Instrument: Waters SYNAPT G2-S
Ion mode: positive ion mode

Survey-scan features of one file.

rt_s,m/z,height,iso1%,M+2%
911,807.609,5.6e3,-,-
911,827.617,5.5e3,-,-
914,603.568,9.3e3,-,-
914,793.596,8.1e3,-,-
914,811.647,6.5e3,-,-
914,801.603,6.0e3,-,-
914,625.548,5.6e3,-,-
914,182.190,5.3e3,-,-
917,850.783,2.1e4,-,-
917,692.654,2.0e4,-,-
917,732.646,1.9e4,-,-
917,775.592,1.5e4,48,-
917,759.608,1.4e4,53,-
917,777.612,1.3e4,-,-
917,754.654,1.3e4,-,-
917,591.569,1.2e4,-,-
917,511.399,1.0e4,-,-
917,481.391,9.9e3,-,-
917,805.599,7.9e3,-,-
917,613.552,7.4e3,-,-
917,599.535,7.3e3,-,-
917,755.645,6.7e3,-,-
920,409.331,2.0e4,-,-
920,593.550,1.7e4,-,-
920,684.648,1.4e4,-,-
920,619.565,9.1e3,-,-
920,322.318,5.3e3,-,-
923,768.669,2.1e4,54,-
923,876.799,2.0e4,60,-
923,708.613,1.8e4,-,-
923,713.568,1.5e4,-,-
923,495.404,1.4e4,-,-
923,794.685,1.3e4,-,-
923,729.543,1.2e4,-,-
923,815.615,1.1e4,-,-
923,825.656,6.5e3,-,-
926,902.815,1.8e4,65,-
926,465.466,1.1e4,-,-
926,799.639,1.1e4,-,-
926,803.624,9.8e3,-,-
926,800.656,7.8e3,-,-
931,273.258,1.6e4,-,-
931,701.567,9.1e3,-,-
931,675.552,9.0e3,-,-
931,397.330,8.3e3,-,-
931,937.637,8.2e3,-,-
931,696.614,8.2e3,-,-
931,916.706,8.1e3,89,-
931,722.625,8.1e3,-,-
931,691.524,7.4e3,-,-
934,913.746,1.6e4,-,-
934,668.654,1.6e4,-,-
934,929.718,1.5e4,85,-
934,853.723,1.1e4,-,-
934,855.651,9.0e3,-,-
934,727.584,8.3e3,-,-
934,717.548,7.7e3,-,-
934,829.633,7.2e3,-,-
934,629.580,7.0e3,-,-
934,601.554,6.8e3,-,-
934,728.587,6.4e3,-,-
934,805.649,6.2e3,-,-
937,648.627,1.4e4,-,-
937,425.215,1.4e4,-,-
937,839.671,1.0e4,59,-
937,305.157,9.4e3,-,-
937,827.672,9.4e3,-,-
937,843.649,8.9e3,-,-
937,879.740,7.9e3,-,-
937,935.706,7.7e3,-,-
937,865.687,7.0e3,-,-
937,349.183,6.4e3,-,-
937,881.666,6.2e3,-,-
937,560.327,5.3e3,-,-
937,631.893,5.2e3,-,-
940,633.580,1.3e4,-,-
940,813.655,9.2e3,-,-
940,673.569,8.8e3,-,-
940,869.665,8.7e3,-,-
940,441.188,6.4e3,-,-
940,393.210,5.7e3,-,-
943,815.672,1.6e4,55,-
943,841.687,1.4e4,-,-
943,857.668,1.2e4,55,-
943,787.639,9.0e3,-,-
943,579.569,8.7e3,-,-
943,609.382,8.6e3,-,-
943,853.689,8.5e3,-,-
943,819.638,7.9e3,-,-
943,305.247,7.6e3,-,-
943,631.597,6.8e3,-,-
943,71.086,5.5e3,-,-
943,734.018,5.3e3,-,-
946,437.363,1.5e4,-,-
946,699.591,1.5e4,-,-
946,720.685,1.5e4,-,-
946,814.672,1.2e4,-,-
946,227.200,1.1e4,-,-
946,619.601,9.4e3,-,-
946,944.738,7.9e3,-,-
946,965.668,7.2e3,-,-
946,366.373,6.1e3,-,-
949,712.680,1.9e4,-,-
949,531.513,1.6e4,-,-
949,662.643,1.3e4,-,-
949,801.655,1.3e4,64,-
949,621.581,1.2e4,-,-
949,577.417,8.1e3,-,-
949,109.102,5.7e3,-,-
952,783.587,1.9e4,-,-
952,956.862,1.8e4,-,-
952,911.709,1.6e4,54,-
952,703.581,1.2e4,56,-
952,698.629,1.2e4,-,-
952,883.681,1.1e4,56,-
952,719.555,1.1e4,-,-
952,647.596,1.0e4,-,-
952,551.468,7.6e3,-,-
952,836.734,5.9e3,-,-
955,828.692,1.9e4,-,-
955,829.689,1.8e4,61,-
955,849.624,1.4e4,-,-
955,557.528,1.3e4,-,-
955,867.704,1.3e4,65,-
955,855.703,1.3e4,-,-
955,788.672,1.2e4,-,-
955,937.724,1.0e4,-,-
955,833.653,1.0e4,-,-
955,909.694,9.2e3,-,-
955,425.366,8.3e3,-,-
955,533.386,5.2e3,-,-
959,859.680,1.4e4,-,-
959,893.720,1.2e4,55,-
959,782.689,1.1e4,-,-
959,565.483,9.8e3,-,-
959,919.730,8.4e3,-,-
959,167.034,5.7e3,-,-
963,505.424,2.1e4,-,-
963,676.657,2.0e4,-,-
963,519.512,1.9e4,-,-
963,929.669,7.7e3,-,-
966,802.687,1.5e4,-,-
966,844.706,1.3e4,70,-
969,701.604,1.8e4,53,-
969,885.693,1.3e4,57,-
969,871.681,1.3e4,62,-
969,1051.834,1.1e4,-,-
969,817.642,1.1e4,-,-
969,939.738,9.7e3,-,-
969,898.752,8.4e3,-,-
969,883.734,8.3e3,-,-
969,607.599,7.5e3,-,-
969,579.499,7.4e3,-,-
969,589.523,6.3e3,-,-
969,864.763,6.0e3,-,-
972,491.409,1.9e4,-,-
972,425.399,1.8e4,-,-
972,895.734,1.6e4,-,-
972,845.666,1.5e4,58,-
972,796.706,1.4e4,-,-
972,887.708,1.0e4,-,-
972,840.707,9.5e3,-,-
972,618.516,8.2e3,-,-
975,453.394,2.2e4,-,-
975,311.165,1.9e4,-,-
975,866.722,1.5e4,-,-
975,826.704,9.1e3,-,-
975,633.615,7.4e3,-,-
978,675.628,2.1e4,47,-
978,255.232,2.1e4,-,-
978,431.086,2.0e4,-,-
978,223.064,1.8e4,-,-
978,357.068,1.7e4,-,-
978,877.655,1.7e4,56,-
978,415.037,1.6e4,-,-
978,921.752,1.5e4,50,-
978,71.086,6.2e3,-,-
981,371.055,1.6e4,-,-
981,367.334,1.5e4,-,-
981,439.414,1.4e4,-,-
981,861.682,1.2e4,58,-
984,847.673,2.2e4,-,-
984,585.561,1.9e4,-,-
984,810.720,1.6e4,-,-
984,852.713,1.3e4,-,-
984,123.092,6.4e3,-,-
988,1079.866,2.1e4,71,-
988,851.652,2.0e4,-,-
988,409.382,1.1e4,-,-
988,496.269,6.6e3,-,-
991,824.738,1.3e4,-,-
991,593.512,1.0e4,-,-
994,621.486,1.9e4,-,-
994,453.430,1.1e4,-,-
994,883.751,8.0e3,-,-
994,283.227,7.8e3,-,-
998,703.660,1.7e4,-,-
998,973.802,1.4e4,-,-
998,913.723,1.3e4,-,-
1001,479.446,1.7e4,-,-
